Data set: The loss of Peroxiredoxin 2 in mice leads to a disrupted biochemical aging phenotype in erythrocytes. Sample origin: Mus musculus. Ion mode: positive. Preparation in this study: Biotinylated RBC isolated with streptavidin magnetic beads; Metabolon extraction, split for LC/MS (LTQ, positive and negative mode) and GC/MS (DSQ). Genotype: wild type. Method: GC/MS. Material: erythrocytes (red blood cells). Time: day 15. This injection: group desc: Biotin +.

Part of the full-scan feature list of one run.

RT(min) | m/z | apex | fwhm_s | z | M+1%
6.76 | 115.9 | 7.0e4 | 1 | - | -
6.76 | 206.2 | 1.7e5 | 2 | - | -
6.77 | 168.1 | 1.3e5 | 3 | - | -
6.77 | 297.4 | 6.7e4 | 3 | - | -
6.77 | 282.2 | 6.5e4 | 2 | - | -
6.77 | 72.1 | 2.6e5 | 3 | - | -
6.77 | 299.1 | 2.2e5 | 3 | 1 | 32
6.77 | 205.8 | 2.0e5 | 2 | - | -
6.77 | 146.2 | 1.3e5 | 3 | - | -
6.77 | 296.2 | 9.3e4 | 1 | - | -
6.77 | 283.2 | 7.5e4 | 1 | - | -
6.77 | 70.9 | 6.2e4 | 3 | - | -
6.78 | 70.1 | 2.2e5 | 1 | - | -
6.78 | 186.3 | 1.6e5 | 1 | - | -
6.78 | 160.2 | 1.4e5 | 1 | 1 | 20
6.78 | 56.1 | 1.1e5 | 1 | - | -
6.78 | 99.4 | 7.4e4 | 1 | - | -
6.78 | 145.2 | 7.1e4 | 1 | - | -
6.78 | 144.2 | 2.6e5 | 1 | - | -
6.78 | 116.1 | 9.4e4 | 2 | - | -
6.78 | 192.5 | 8.6e4 | 2 | - | -
6.78 | 159.1 | 7.7e4 | 1 | - | -
6.78 | 143.1 | 6.7e4 | 1 | - | -
6.78 | 83.8 | 6.1e4 | 1 | - | -
6.81 | 72.2 | 1.3e5 | 1 | - | -
6.82 | 193.0 | 6.3e4 | 2 | - | -
6.82 | 133.1 | 1.1e5 | 2 | - | -
6.82 | 86.1 | 1.0e5 | 2 | - | -
6.83 | 209.1 | 1.3e5 | 3 | - | -
6.84 | 245.1 | 6.0e4 | 1 | - | -
6.85 | 190.9 | 7.7e4 | 2 | - | -
6.86 | 221.0 | 9.2e4 | 1 | - | -
6.87 | 281.3 | 8.5e4 | 3 | - | -
6.87 | 192.1 | 7.9e4 | 3 | - | -
6.88 | 144.2 | 1.4e5 | 1 | - | -
6.88 | 56.1 | 6.3e4 | 1 | - | -
6.89 | 120.1 | 9.6e4 | 1 | - | -
6.90 | 280.9 | 7.1e4 | 2 | - | -
6.90 | 278.2 | 2.3e5 | 1 | - | -
6.90 | 116.1 | 2.1e5 | 1 | - | -
